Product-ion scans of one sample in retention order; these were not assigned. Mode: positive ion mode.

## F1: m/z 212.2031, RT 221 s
100.019;0.16
104.945;0.08
126.098;0.11
131.022;0.16
136.095;0.30
138.125;0.55
152.178;0.07
168.086;0.20
180.215;1.00

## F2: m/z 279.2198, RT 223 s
89.001;0.41
107.079;0.04
129.155;0.06
133.069;0.32
173.211;0.36
177.128;0.29
195.172;1.00
205.055;0.07
217.161;0.12
235.125;0.10
261.247;0.04

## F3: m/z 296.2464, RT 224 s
133.084;0.05
237.987;0.04
279.228;1.00

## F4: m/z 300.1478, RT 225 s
111.104;0.07
111.932;0.14
167.190;0.10
215.090;0.14
215.974;0.07
237.203;0.13
240.203;0.32
255.276;0.19
257.105;0.09
258.943;0.11
264.196;0.26
268.269;0.93
269.340;0.18
271.249;0.27
272.289;0.15
273.185;0.06
281.266;0.53
283.294;1.00

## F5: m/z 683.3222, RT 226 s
376.385;0.21
395.381;0.31
409.291;0.30
444.171;0.25
465.074;0.20
479.159;0.42
498.440;0.24
549.433;0.72
563.640;0.24
565.249;0.23
597.016;0.23
601.068;1.00
615.251;0.20
622.628;0.41
625.100;0.94
638.989;0.23
651.375;0.25
665.550;0.61

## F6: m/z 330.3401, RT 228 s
98.984;0.01
104.993;0.01
145.105;0.02
242.128;0.01
267.140;0.01
267.164;0.01
267.253;0.01
269.268;0.02
285.274;0.01
330.339;1.00

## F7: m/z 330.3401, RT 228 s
141.112;0.08
186.091;0.11
201.149;0.12
215.144;0.15
220.976;0.07
222.255;0.13
248.026;0.24
251.131;0.17
252.168;0.23
253.193;0.23
254.173;0.11
255.062;0.16
268.253;0.30
269.284;0.70
270.188;0.17
284.233;0.64
312.336;1.00
313.253;0.47

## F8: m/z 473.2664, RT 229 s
153.071;0.34
181.168;0.12
227.146;0.45
229.109;0.19
269.252;0.08
323.233;0.21
345.376;0.14
352.410;0.11
387.671;0.10
397.385;0.20
412.413;0.34
413.229;0.27
413.991;0.10
415.327;0.40
427.189;0.12
444.223;0.13
455.441;0.26
456.471;1.00

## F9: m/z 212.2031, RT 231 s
72.092;1.00
136.126;0.21
138.125;0.12
141.077;0.09
150.161;0.15
153.108;0.11
154.096;0.05
170.199;0.05
179.168;0.35
184.184;0.06
194.100;0.18
195.226;0.19

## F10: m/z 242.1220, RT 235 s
81.045;0.04
181.151;0.07
207.262;0.15
225.228;1.00

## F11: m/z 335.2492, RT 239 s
238.218;0.86
274.194;1.00
335.248;0.26

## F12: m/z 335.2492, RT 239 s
238.297;0.10
274.207;1.00
299.264;0.10

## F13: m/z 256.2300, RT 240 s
74.096;0.17
143.081;0.90
156.186;1.00
186.170;0.22
198.223;0.05
210.165;0.16
239.227;0.17
249.053;0.14

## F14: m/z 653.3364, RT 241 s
275.110;0.13
519.259;1.00
559.257;0.23
635.186;0.05

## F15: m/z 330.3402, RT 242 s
145.105;0.01
145.193;0.01
155.041;0.01
171.220;0.01
189.072;0.01
195.829;0.01
212.957;0.01
269.265;0.02
330.338;1.00

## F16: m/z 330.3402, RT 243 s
169.104;0.30
177.061;0.33
184.085;0.33
207.043;0.14
211.242;0.20
228.143;0.42
238.228;0.48
244.875;0.12
249.039;0.29
252.844;0.61
254.210;0.20
268.315;0.32
271.307;0.23
285.348;0.61
294.249;0.41
298.050;0.20
312.354;1.00
313.346;0.48

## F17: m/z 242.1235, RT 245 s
201.118;0.08
206.207;0.06
207.223;0.34
225.176;1.00

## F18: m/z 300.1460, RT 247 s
95.089;0.04
156.195;0.06
186.179;0.10
226.279;0.04
238.256;1.00
239.250;0.46
255.261;0.08
258.100;0.04
269.267;0.18
271.254;0.07
272.234;0.05
281.263;0.14
282.331;0.93
283.319;0.36

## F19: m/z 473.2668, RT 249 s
230.029;0.20
233.256;0.42
297.119;0.16
318.208;0.28
327.197;0.23
329.252;0.35
343.237;0.17
345.286;0.12
357.273;0.58
375.813;0.13
383.453;0.13
399.376;0.45
413.448;0.40
415.287;0.32
429.389;0.38
432.324;0.14
455.364;1.00
456.312;0.65

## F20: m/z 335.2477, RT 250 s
238.217;1.00
274.194;0.87
299.271;0.10
335.247;0.20

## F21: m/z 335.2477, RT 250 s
238.286;0.12
274.234;1.00
299.246;0.33

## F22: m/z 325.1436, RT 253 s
121.104;0.11
135.084;0.20
142.945;1.00
170.054;0.12
180.052;0.10
191.125;0.16
219.134;0.11
241.961;0.11
265.083;0.32
266.329;0.13
272.197;0.09
289.261;0.25
290.281;0.27
291.230;0.10
292.247;0.09
293.217;0.34
307.293;0.95
308.371;0.36

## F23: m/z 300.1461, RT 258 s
169.822;0.01
197.167;0.01
207.085;0.01
238.217;0.01
239.222;0.02
257.958;0.01
268.263;0.02
269.269;0.01
282.244;0.01
300.146;1.00

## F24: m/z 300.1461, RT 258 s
71.994;0.04
90.078;0.15
99.039;0.04
177.177;0.07
238.261;1.00
240.298;0.06
254.229;0.07
256.293;0.12
268.235;0.53
281.259;0.22
282.235;0.30
283.313;0.25

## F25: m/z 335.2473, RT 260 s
238.218;0.68
274.194;1.00
299.270;0.09
335.247;0.17

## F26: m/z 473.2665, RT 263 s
121.059;0.27
207.165;0.19
240.992;0.20
269.261;0.30
293.015;0.21
335.268;0.17
338.766;0.31
357.162;0.19
387.996;0.41
390.974;0.96
393.450;0.27
399.464;1.00
412.464;0.66
413.355;0.97
418.913;0.22
441.250;0.21
447.087;0.30
463.302;0.27

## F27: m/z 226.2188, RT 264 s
86.088;0.14
97.103;0.06
113.130;0.09
122.109;0.05
136.161;0.06
137.141;0.23
139.095;0.06
148.157;0.05
150.170;0.23
152.082;0.12
162.119;0.06
167.205;0.33
182.144;0.19
184.084;0.13
191.044;0.34
198.117;0.18
208.120;0.99
209.240;1.00

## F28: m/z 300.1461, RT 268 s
109.048;0.01
110.941;0.01
134.977;0.01
166.940;0.01
186.902;0.01
239.220;0.02
268.265;0.02
282.242;0.01
282.280;0.01
300.146;1.00

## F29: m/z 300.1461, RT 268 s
218.201;0.09
231.140;0.06
238.252;1.00
250.243;0.05
266.173;0.06
282.336;0.73
283.307;0.31

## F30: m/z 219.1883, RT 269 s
89.038;0.09
107.004;0.12
123.028;0.26
159.061;0.65
178.025;0.32
201.180;1.00

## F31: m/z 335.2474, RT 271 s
238.218;0.25
274.194;1.00
299.271;0.05
335.248;0.12

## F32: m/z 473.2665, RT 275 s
127.023;0.28
193.164;0.28
258.923;0.29
267.180;0.40
353.347;0.31
357.252;0.38
369.281;0.38
383.415;0.42
388.409;0.57
390.968;0.50
404.889;1.00
412.342;0.37
429.693;0.64
431.274;1.00
437.300;0.29
443.522;0.42
455.437;0.79
456.345;0.47

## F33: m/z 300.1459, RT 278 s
90.056;0.01
133.111;0.01
238.219;0.02
239.222;0.02
239.251;0.06
258.289;0.01
268.266;0.02
282.245;0.01
300.146;1.00

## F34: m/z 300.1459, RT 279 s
101.055;0.07
102.106;0.04
193.187;0.07
238.280;0.76
239.230;1.00
243.077;0.05
253.278;0.06
282.283;0.73
283.249;0.17

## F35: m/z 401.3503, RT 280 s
199.197;0.08
211.217;0.09
218.903;0.13
300.218;0.06
301.155;0.06
319.184;0.05
329.284;0.09
340.363;0.26
343.370;1.00
345.372;0.09
365.039;0.04
378.820;0.07
383.417;0.04
384.663;0.08
392.859;0.31

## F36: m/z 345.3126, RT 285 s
102.095;0.14
119.080;0.50
284.273;0.39
327.336;1.00

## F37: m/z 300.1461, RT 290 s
90.055;0.04
106.032;0.01
195.113;0.01
235.172;0.01
238.219;0.03
239.221;0.03
255.859;0.01
267.294;0.01
268.265;0.01
281.118;0.01
282.246;0.03
295.356;0.01
300.146;1.00

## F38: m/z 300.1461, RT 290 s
90.053;0.13
153.035;0.04
238.203;0.95
239.295;0.35
268.288;0.16
269.323;0.07
282.237;1.00
283.293;0.14

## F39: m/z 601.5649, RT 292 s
161.203;0.14
240.255;0.16
269.716;0.17
301.332;1.00
360.688;0.11
388.309;0.09
408.720;0.09
486.493;0.09
516.483;0.26
517.126;0.16
519.329;0.09
541.345;0.23
542.149;0.12
559.103;0.13
583.448;0.13
584.583;0.65
585.347;0.13
592.883;0.19

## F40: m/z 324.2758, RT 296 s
103.905;0.06
112.920;0.07
137.095;0.06
142.875;0.07
142.939;1.00
196.973;0.07
216.749;0.08
225.046;0.07
263.219;0.94

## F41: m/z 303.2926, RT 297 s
240.234;0.15
241.237;0.30
242.240;1.00
303.289;0.18

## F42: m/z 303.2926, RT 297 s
240.291;0.22
241.299;1.00
242.288;0.47

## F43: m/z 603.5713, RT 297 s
265.311;0.27
301.310;0.67
302.286;1.00
303.315;0.30
339.331;0.30
427.343;0.11
521.047;0.33
524.831;0.89
525.454;0.16
530.913;0.13
535.063;0.12
542.418;0.17
543.312;0.23
545.229;0.20
546.319;0.12
559.805;0.17
585.494;0.40
586.337;0.17

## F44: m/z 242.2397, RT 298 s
152.095;0.05
170.201;0.06
184.171;1.00
200.813;0.12
206.233;0.17
213.190;0.08
224.285;0.19
225.278;0.17

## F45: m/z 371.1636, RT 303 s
85.000;0.08
129.059;0.33
146.933;0.32
153.160;0.05
215.098;0.04
227.129;0.06
228.049;0.09
241.261;0.08
256.271;0.05
259.186;1.00
268.215;0.23
269.287;0.04
309.238;0.05
310.267;0.08
311.264;0.54
352.270;0.05
353.404;0.32
354.383;0.09

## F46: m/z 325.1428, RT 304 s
142.940;0.28
153.055;0.04
237.252;0.05
262.327;0.22
263.281;1.00
264.266;0.44
279.279;0.06
307.353;0.16

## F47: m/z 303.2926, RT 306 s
240.248;0.21
241.247;1.00
242.235;0.55

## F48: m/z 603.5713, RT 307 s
286.269;0.12
301.353;0.73
302.367;1.00
311.325;0.12
323.372;0.22
325.346;0.26
390.143;0.16
392.876;0.39
421.236;0.18
465.153;0.12
511.692;0.32
521.182;0.16
523.244;0.13
524.203;0.27
543.360;0.45
545.333;0.38
568.325;0.15
586.318;0.96

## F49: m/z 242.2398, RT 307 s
123.087;0.22
136.136;0.23
142.162;1.00
200.027;0.47
207.260;0.92

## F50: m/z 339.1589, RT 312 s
142.939;1.00
339.159;0.90

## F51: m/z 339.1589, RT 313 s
135.135;0.17
143.008;1.00
149.141;0.10
169.217;0.05
197.215;0.09
265.305;0.09
277.261;0.05
278.289;0.19
281.152;0.05
302.298;0.08
321.271;0.51
322.297;0.11

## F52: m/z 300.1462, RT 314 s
90.055;0.08
131.048;0.01
134.859;0.01
240.236;0.01
242.063;0.01
243.013;0.01
264.087;0.01
268.265;0.01
282.243;0.05
300.146;1.00

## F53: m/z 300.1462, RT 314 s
90.084;0.26
242.201;0.05
268.298;0.09
282.261;1.00
283.309;0.18

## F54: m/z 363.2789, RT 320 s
266.249;1.00
302.226;0.88
363.279;0.23

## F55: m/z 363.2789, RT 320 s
266.280;0.14
302.253;1.00
327.345;0.11

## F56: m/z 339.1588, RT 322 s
142.939;1.00
339.159;0.90

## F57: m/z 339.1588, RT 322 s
114.096;0.06
139.023;0.13
142.919;1.00
165.191;0.14
178.854;0.11
181.014;0.06
203.136;0.08
219.242;0.08
239.114;0.10
247.310;0.17
265.268;0.45
279.284;0.15
285.327;0.08
294.256;0.07
297.148;0.07
303.354;0.11
307.304;0.10
322.354;0.21

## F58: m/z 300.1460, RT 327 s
94.958;0.01
94.963;0.01
108.849;0.01
121.897;0.01
139.931;0.01
160.896;0.01
205.210;0.01
228.054;0.01
268.263;0.01
282.281;0.01
292.990;0.01
300.146;1.00

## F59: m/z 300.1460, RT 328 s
126.850;0.06
132.044;0.09
142.166;0.06
240.277;1.00
244.100;0.09
254.237;0.05
258.175;0.04
266.184;0.07
268.241;0.28
269.789;0.10
272.188;0.07
273.113;0.08
282.301;0.19
283.196;0.47

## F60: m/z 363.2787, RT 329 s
266.249;1.00
302.226;0.47
327.302;0.08
363.278;0.15

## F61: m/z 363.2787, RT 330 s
195.181;0.06
266.255;0.27
302.242;1.00
327.271;0.38

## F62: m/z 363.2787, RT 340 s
266.249;1.00
302.226;0.55
327.301;0.09
363.279;0.14

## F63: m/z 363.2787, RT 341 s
266.293;0.17
302.267;1.00
327.332;0.38

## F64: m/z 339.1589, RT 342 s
81.076;0.05
135.135;0.10
142.940;1.00
185.105;0.05
279.304;0.11
281.166;0.05
293.273;0.09
304.287;0.05
321.353;0.57
322.383;0.06

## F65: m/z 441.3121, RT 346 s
117.102;0.11
164.966;0.07
240.063;0.04
282.898;0.04
291.259;0.05
303.354;0.06
313.307;0.04
315.174;1.00
335.264;0.05
380.860;0.07
381.764;0.12
383.145;0.67
423.493;0.09
424.415;0.11

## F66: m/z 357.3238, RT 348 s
71.025;0.07
123.150;0.05
156.173;0.06
158.042;0.05
171.113;0.06
210.101;0.07
211.138;0.05
257.272;0.07
269.077;0.06
273.102;0.05
296.324;0.11
297.147;0.11
299.277;0.71
301.360;0.08
321.291;0.15
322.140;0.11
339.416;1.00
340.260;0.05

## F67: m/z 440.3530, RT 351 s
102.141;0.05
119.093;0.05
146.128;0.30
221.188;0.04
225.035;0.06
243.973;0.08
257.295;0.04
294.083;0.05
328.182;0.04
348.260;0.04
353.292;0.06
387.262;0.04
399.326;0.36
408.380;0.05
417.503;0.05
420.971;0.06
422.209;0.26
423.413;1.00

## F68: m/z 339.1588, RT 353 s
135.075;0.06
142.907;1.00
321.305;0.23

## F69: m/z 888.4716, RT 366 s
395.296;0.07
419.220;0.14
478.529;0.07
493.219;1.00
635.496;0.08
658.182;0.06
678.428;0.10
703.330;0.37
735.850;0.14
737.275;0.22
776.533;0.11
777.473;0.42
787.340;0.09
803.594;0.08
828.340;0.12
835.495;0.09
869.627;0.10
870.694;0.08

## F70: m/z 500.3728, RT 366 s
102.128;1.00
253.244;0.04
359.263;0.06

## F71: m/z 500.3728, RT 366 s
357.212;0.07
359.269;1.00
362.350;0.27
399.319;0.14
400.373;0.04
412.092;0.05
415.293;0.04
424.285;0.05
441.448;0.13
442.329;0.18
482.445;0.13
483.418;0.26

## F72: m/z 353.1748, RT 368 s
142.945;1.00
279.274;0.08
293.303;0.06
335.324;0.17
336.324;0.08

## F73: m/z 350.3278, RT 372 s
115.089;0.04
144.098;0.07
171.132;1.00
218.098;0.81
332.295;0.11
333.327;0.85

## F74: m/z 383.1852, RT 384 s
106.987;0.05
143.044;0.08
271.180;1.00
303.332;0.15
365.341;0.11

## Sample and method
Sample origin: Homo sapiens
Instrument: LTQ Orbitrap Velos
Study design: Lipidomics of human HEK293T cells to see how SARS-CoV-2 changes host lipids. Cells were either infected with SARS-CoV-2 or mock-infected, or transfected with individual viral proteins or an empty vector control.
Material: cells
Treatment: viral protein orf6 plasmid
Strain: HEK293T
Time: 48 h
Data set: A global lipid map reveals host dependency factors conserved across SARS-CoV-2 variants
